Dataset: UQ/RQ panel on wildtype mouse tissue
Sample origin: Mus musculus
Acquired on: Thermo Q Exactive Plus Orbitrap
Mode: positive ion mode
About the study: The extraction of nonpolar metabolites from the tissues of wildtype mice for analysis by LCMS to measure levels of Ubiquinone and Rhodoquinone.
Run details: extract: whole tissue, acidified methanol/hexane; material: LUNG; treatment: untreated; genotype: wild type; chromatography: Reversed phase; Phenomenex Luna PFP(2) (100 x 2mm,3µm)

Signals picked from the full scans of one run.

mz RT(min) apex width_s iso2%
817.474 7.52 3.8e4 17 -
941.732 7.52 2.9e4 18 -
915.731 7.52 2.7e4 9 -
931.673 7.52 2.0e4 7 -
651.455 7.52 1.9e4 13 -
929.698 7.52 1.9e4 7 -
946.725 7.52 1.8e4 30 -
901.719 7.52 1.6e4 7 -
687.385 7.53 2.7e4 46 -
953.728 7.53 1.7e4 14 -
866.698 7.53 1.6e4 17 -
810.548 7.55 1.5e4 10 -
914.739 7.56 3.1e4 46 -
801.606 7.56 2.5e4 31 -
931.687 7.56 2.5e4 7 -
925.738 7.57 3.7e4 7 -
621.430 7.57 2.9e4 7 -
940.735 7.57 2.9e4 12 -
928.707 7.57 2.2e4 36 -
737.543 7.57 2.1e4 6 -
865.678 7.57 2.0e4 25 -
693.458 7.57 1.9e4 20 -
785.577 7.57 1.7e4 35 -
847.623 7.57 1.5e4 46 -
906.662 7.57 1.3e4 7 -
681.490 7.58 2.0e4 14 -
792.565 7.58 1.5e4 18 -
705.513 7.58 1.4e4 13 -
949.777 7.59 2.0e4 7 -
701.410 7.59 1.9e4 6 -
953.712 7.60 1.8e4 6 -
926.707 7.61 2.1e4 7 -
723.506 7.61 1.6e4 17 -
832.640 7.61 1.5e4 40 -
748.544 7.61 1.4e4 17 -
809.548 7.61 1.4e4 5 -
796.645 7.61 1.3e4 7 -
601.517 7.61 1.3e4 6 -
887.713 7.62 2.5e4 10 -
965.714 7.62 1.3e4 7 -
892.698 7.63 2.8e4 7 -
889.660 7.63 2.4e4 22 -
840.673 7.63 2.2e4 52 -
858.660 7.63 2.0e4 16 -
842.692 7.63 1.7e4 6 -
701.399 7.63 1.6e4 10 -
902.668 7.63 1.4e4 6 -
941.719 7.64 2.6e4 11 -
811.568 7.64 1.5e4 9 -
751.522 7.64 1.5e4 9 -
786.599 7.64 1.3e4 15 -
839.649 7.65 1.8e4 26 -
815.642 7.65 1.3e4 20 -
737.554 7.66 2.6e4 41 -
658.511 7.67 1.8e4 34 -
788.605 7.67 1.5e4 41 -
969.710 7.68 1.3e4 12 -
813.625 7.68 1.3e4 6 -
635.461 7.69 1.7e4 4 -
925.727 7.70 2.7e4 12 -
787.592 7.70 1.6e4 35 -
942.720 7.70 1.4e4 7 -
747.517 7.71 1.9e4 5 -
640.592 7.72 2.2e4 57 -
945.724 7.72 2.0e4 6 -
906.631 7.72 1.4e4 7 -
639.616 7.72 1.3e4 20 -
696.654 7.73 3.8e4 28 -
890.828 7.73 2.3e4 7 -
666.464 7.73 1.9e4 31 -
693.471 7.73 1.8e4 6 -
837.577 7.73 1.7e4 4 -
916.828 7.73 1.3e4 7 -
666.642 7.74 2.5e4 28 -
731.411 7.74 2.4e4 18 -
951.671 7.74 2.3e4 10 -
614.494 7.74 1.7e4 16 -
839.640 7.74 1.5e4 7 -
942.709 7.74 1.4e4 7 -
796.519 7.74 1.4e4 7 -
953.724 7.76 2.2e4 19 -
882.642 7.76 2.0e4 7 -
669.622 7.77 2.0e4 33 -
723.502 7.77 1.5e4 7 -
838.621 7.77 1.5e4 13 -
880.599 7.78 2.0e4 23 -
648.462 7.78 1.6e4 13 -
955.727 7.78 1.5e4 12 -
770.618 7.78 1.5e4 36 -
936.715 7.79 3.5e4 40 -
882.656 7.79 2.2e4 4 -
666.637 7.79 2.0e4 17 -
889.648 7.79 2.0e4 7 -
796.649 7.79 1.4e4 20 -
901.678 7.79 1.4e4 4 -
853.726 7.80 1.3e4 18 -
915.709 7.81 2.9e4 14 -
799.575 7.81 2.1e4 17 -
787.585 7.81 1.6e4 6 -
940.748 7.82 2.2e4 20 -
748.537 7.82 1.5e4 14 -
635.451 7.82 1.5e4 7 -
930.699 7.82 1.3e4 24 -
743.420 7.83 1.4e4 6 -
886.704 7.84 3.5e4 50 -
621.430 7.84 2.8e4 5 -
845.611 7.84 2.0e4 26 -
793.575 7.84 1.5e4 14 -
901.693 7.84 1.5e4 11 -
760.581 7.84 1.4e4 12 -
954.729 7.84 1.4e4 17 -
671.466 7.84 1.4e4 9 -
649.442 7.85 2.2e4 26 -
701.408 7.85 1.7e4 7 -
938.730 7.86 3.6e4 12 -
951.664 7.86 2.4e4 5 -
840.661 7.86 2.1e4 6 -
836.577 7.86 2.0e4 21 -
929.703 7.86 2.0e4 13 -
701.396 7.86 1.7e4 12 -
932.686 7.86 1.5e4 52 -
803.612 7.86 1.5e4 15 -
952.694 7.86 1.3e4 6 -
621.441 7.87 3.0e4 5 -
927.711 7.87 2.9e4 36 -
865.680 7.87 2.5e4 16 -
829.620 7.87 1.6e4 48 -
892.689 7.88 2.9e4 29 -
881.632 7.88 2.8e4 16 -
887.717 7.88 2.4e4 12 -
941.714 7.88 2.4e4 7 -
945.732 7.88 2.0e4 26 -
890.659 7.88 1.6e4 4 -
856.648 7.88 1.6e4 18 -
796.537 7.88 1.5e4 25 -
675.499 7.88 1.4e4 15 -
723.501 7.89 1.4e4 7 -
899.727 7.91 2.5e4 4 -
881.768 7.91 1.3e4 3 -
774.575 7.92 1.5e4 47 -
853.746 7.94 1.5e4 5 -
621.431 7.95 2.7e4 5 -
842.691 7.96 2.2e4 11 -
837.574 7.96 1.7e4 5 -
946.722 7.96 1.7e4 12 -
803.597 7.96 1.6e4 73 -
829.626 7.96 1.5e4 6 -
906.649 7.96 1.4e4 12 -
614.484 7.96 1.4e4 5 -
648.476 7.96 1.4e4 9 -
661.487 7.96 1.3e4 6 -
929.708 7.97 2.0e4 3 -
731.424 7.97 1.5e4 4 -
817.594 7.97 1.3e4 32 -
914.727 7.98 2.5e4 5 -
888.742 7.98 1.3e4 9 -
723.511 7.99 1.5e4 5 -
799.569 8.00 2.1e4 11 -
845.619 8.00 1.9e4 4 -
861.627 8.00 1.7e4 9 -
810.552 8.00 1.7e4 9 -
843.682 8.00 1.5e4 9 -
767.519 8.00 1.3e4 7 -
947.733 8.00 1.3e4 6 -
647.474 8.01 2.4e4 35 -
836.571 8.01 2.1e4 9 -
619.431 8.01 2.0e4 26 -
949.649 8.01 2.0e4 2 -
731.410 8.01 1.9e4 2 -
813.611 8.01 1.6e4 2 -
851.578 8.01 1.6e4 3 -
716.552 8.01 1.6e4 28 -
760.583 8.01 1.5e4 5 -
788.608 8.01 1.5e4 13 -
648.464 8.01 1.5e4 5 -
953.787 8.01 2.5e4 3 -
706.497 8.01 1.8e4 15 -
644.496 8.02 2.8e4 108 -
642.510 8.02 1.9e4 27 -
954.767 8.02 1.4e4 3 -
838.624 8.02 1.3e4 2 -
936.808 8.02 3.1e4 6 -
871.732 8.02 2.8e4 1 -
882.647 8.02 2.2e4 12 -
840.662 8.02 1.7e4 3 -
614.483 8.02 1.3e4 1 -
930.869 8.02 3.1e4 7 -
633.449 8.02 1.4e4 11 -
811.580 8.02 1.6e4 12 -
727.469 8.03 1.4e4 4 -
751.517 8.03 1.4e4 10 -
810.564 8.03 1.4e4 2 -
950.283 8.03 1.3e4 14 -
621.436 8.03 3.4e4 6 -
841.682 8.03 2.8e4 48 -
889.658 8.03 2.8e4 5 -
799.577 8.03 2.6e4 6 -
940.739 8.03 2.4e4 11 -
945.733 8.03 2.2e4 9 -
817.614 8.03 2.0e4 1 -
747.529 8.03 1.9e4 9 -
829.622 8.03 1.7e4 11 -
626.587 8.03 1.6e4 14 -
803.605 8.03 1.5e4 2 -
948.284 8.03 1.5e4 9 -
965.708 8.03 1.5e4 3 -
833.577 8.03 1.4e4 5 -
993.677 8.03 1.3e4 1 -
916.702 8.03 1.3e4 3 -
791.545 8.04 3.5e4 166 -
881.646 8.04 3.4e4 12 -
775.574 8.04 2.9e4 44 -
943.720 8.04 2.7e4 53 -
861.616 8.04 2.5e4 3 -
855.635 8.04 2.0e4 11 -
619.428 8.04 1.9e4 2 -
814.658 8.04 1.8e4 5 -
859.674 8.04 1.7e4 1 -
748.540 8.04 1.6e4 21 -
818.474 8.04 1.6e4 3 -
900.685 8.04 1.5e4 2 -
827.605 8.04 1.4e4 17 -
879.598 8.04 3.6e4 44 -
927.746 8.04 3.5e4 2 -
631.553 8.04 3.3e4 15 -
934.696 8.04 3.1e4 45 -
927.186 8.04 2.9e4 10 -
931.683 8.04 2.9e4 31 -
819.598 8.04 2.9e4 226 -
655.381 8.04 2.8e4 99 -
899.742 8.04 2.7e4 6 -
905.649 8.04 2.7e4 1 -
699.403 8.04 2.7e4 3 68
649.436 8.04 2.4e4 3 -
707.486 8.04 2.3e4 13 -
705.505 8.04 2.0e4 15 -
861.488 8.04 2.0e4 19 -
840.677 8.04 1.9e4 3 -
743.435 8.04 1.8e4 19 -
802.598 8.04 1.7e4 62 -
787.597 8.04 1.7e4 1 -
635.457 8.04 1.7e4 4 -
639.349 8.04 1.6e4 16 -
662.736 8.04 1.6e4 11 -
902.683 8.04 1.5e4 4 -
622.431 8.04 1.3e4 8 -
797.543 8.04 1.3e4 15 -
845.613 8.04 1.9e4 11 -
837.583 8.04 1.9e4 3 -
864.626 8.04 1.7e4 24 -
942.734 8.04 1.6e4 7 -
839.644 8.04 1.6e4 2 -
930.188 8.04 1.6e4 9 -
757.576 8.04 1.4e4 3 -
955.725 8.04 1.3e4 1 -
777.575 8.04 1.3e4 49 -
929.185 8.05 2.2e4 10 -
605.421 8.05 2.1e4 1 -
614.492 8.05 1.5e4 2 -
949.284 8.05 1.4e4 9 -
629.496 8.05 1.4e4 4 -
915.702 8.06 2.3e4 2 -
693.467 8.06 2.0e4 3 -
889.654 8.06 1.7e4 1 -
675.494 8.06 1.5e4 1 -
639.426 8.06 1.4e4 2 -
743.418 8.06 1.3e4 1 -
788.602 8.06 1.3e4 2 -
940.736 8.06 1.8e4 1 -
605.531 8.07 2.7e4 7 -
858.670 8.07 2.6e4 36 -
766.526 8.07 2.4e4 65 -
760.577 8.07 1.4e4 7 -
975.736 8.07 1.3e4 4 -
857.665 8.07 2.7e4 48 -
649.446 8.07 2.5e4 2 -
842.683 8.07 1.9e4 4 -
866.699 8.07 1.8e4 2 -
757.460 8.07 1.6e4 2 -
946.727 8.07 1.6e4 9 -
775.447 8.07 1.5e4 37 -
949.647 8.07 1.4e4 2 -
856.657 8.07 1.4e4 3 -
906.871 8.07 1.4e4 1 -
672.534 8.07 2.2e4 91 -
619.433 8.07 1.8e4 4 -
830.638 8.07 1.5e4 6 -
932.859 8.07 1.4e4 8 -
753.493 8.07 1.4e4 1 -
967.715 8.08 1.6e4 2 -
658.516 8.08 1.5e4 3 -
767.531 8.08 1.5e4 11 -
716.560 8.09 1.3e4 2 -
872.742 8.09 1.3e4 4 -
868.706 8.09 3.5e4 62 -
892.687 8.09 2.9e4 2 -
936.717 8.09 2.7e4 4 -
931.680 8.09 2.5e4 9 -
813.612 8.09 2.0e4 2 -
818.452 8.09 1.8e4 2 -
901.687 8.09 1.6e4 1 -
843.702 8.09 1.6e4 1 -
929.720 8.09 1.4e4 1 -
648.459 8.09 1.4e4 2 -
673.508 8.09 1.4e4 2 -
753.503 8.09 1.7e4 2 -
813.627 8.10 1.4e4 1 -
855.646 8.10 1.5e4 1 -
658.507 8.10 1.5e4 1 -
944.732 8.10 1.4e4 2 -
967.740 8.10 1.7e4 2 -
902.697 8.10 1.6e4 3 -
837.574 8.10 1.4e4 1 -
833.565 8.10 1.3e4 2 -
930.878 8.11 1.8e4 3 -
969.765 8.11 1.5e4 2 -
702.532 8.11 1.4e4 18 -
957.290 8.11 1.9e4 7 -
747.526 8.11 1.7e4 3 -
639.348 8.11 1.4e4 5 -
682.483 8.11 1.4e4 11 -
737.552 8.11 2.4e4 7 -
936.808 8.11 2.4e4 3 -
881.639 8.11 2.3e4 2 -
799.570 8.11 2.0e4 2 -
785.581 8.11 1.6e4 7 -
929.193 8.11 1.6e4 5 -
753.495 8.11 1.6e4 1 -
770.622 8.11 1.6e4 1 -
950.660 8.11 1.4e4 1 -
906.870 8.12 1.7e4 2 -
757.578 8.12 1.3e4 3 -
605.540 8.13 3.7e4 16 -
801.603 8.13 3.1e4 39 -
605.415 8.13 2.4e4 4 -
670.425 8.13 2.2e4 31 -
949.659 8.13 2.2e4 3 -
799.583 8.13 1.9e4 6 -
813.615 8.13 1.8e4 4 -
880.601 8.13 1.8e4 2 -
969.735 8.13 1.6e4 1 -
839.659 8.13 1.6e4 2 -
793.564 8.13 1.6e4 7 -
757.444 8.13 1.5e4 1 -
817.614 8.13 1.4e4 2 -
958.293 8.13 1.4e4 4 -
621.431 8.13 3.5e4 2 -
882.660 8.13 3.0e4 9 -
649.440 8.13 2.3e4 4 -
861.622 8.13 2.3e4 7 -
953.770 8.13 2.2e4 4 -
855.648 8.13 1.9e4 2 -
814.650 8.13 1.8e4 7 -
842.671 8.13 1.7e4 2 -
611.599 8.13 1.6e4 48 -
757.590 8.13 1.6e4 1 -
759.568 8.13 1.6e4 9 -
757.458 8.13 1.8e4 1 -
614.487 8.13 1.5e4 2 -
902.698 8.13 1.4e4 3 -
940.746 8.14 2.0e4 3 -
827.606 8.14 1.3e4 3 -
635.464 8.14 1.7e4 6 -
872.729 8.14 1.6e4 1 -
941.718 8.14 2.2e4 5 -
751.511 8.14 1.7e4 1 -
839.644 8.14 1.6e4 1 -
701.410 8.14 1.6e4 4 -
810.566 8.14 1.5e4 4 -
811.579 8.14 1.5e4 2 -
753.503 8.14 1.6e4 4 -
932.686 8.14 1.4e4 13 -
928.749 8.15 2.5e4 6 -
924.784 8.15 2.0e4 1 -
945.734 8.15 1.9e4 11 -
802.598 8.15 1.7e4 8 -
701.396 8.15 1.7e4 5 -
675.499 8.15 1.4e4 2 -
884.666 8.15 3.4e4 1 -
840.669 8.15 1.9e4 6 -
872.745 8.15 1.6e4 1 -
844.681 8.15 1.3e4 1 -
906.841 8.16 1.7e4 2 -
936.690 8.16 2.5e4 2 -
842.690 8.16 2.0e4 3 -
635.452 8.16 1.6e4 3 -
645.491 8.16 1.4e4 1 -
906.867 8.16 1.8e4 3 -
957.795 8.16 1.7e4 2 -
614.490 8.16 1.7e4 5 -
716.551 8.16 1.6e4 7 -
750.518 8.16 1.3e4 2 -
681.489 8.17 3.6e4 23 -
757.450 8.17 1.7e4 3 -
929.712 8.17 1.6e4 2 -
827.628 8.17 1.4e4 1 -
881.641 8.17 2.7e4 2 -
737.555 8.17 2.6e4 2 -
889.656 8.17 2.1e4 3 -
693.463 8.17 2.0e4 13 -
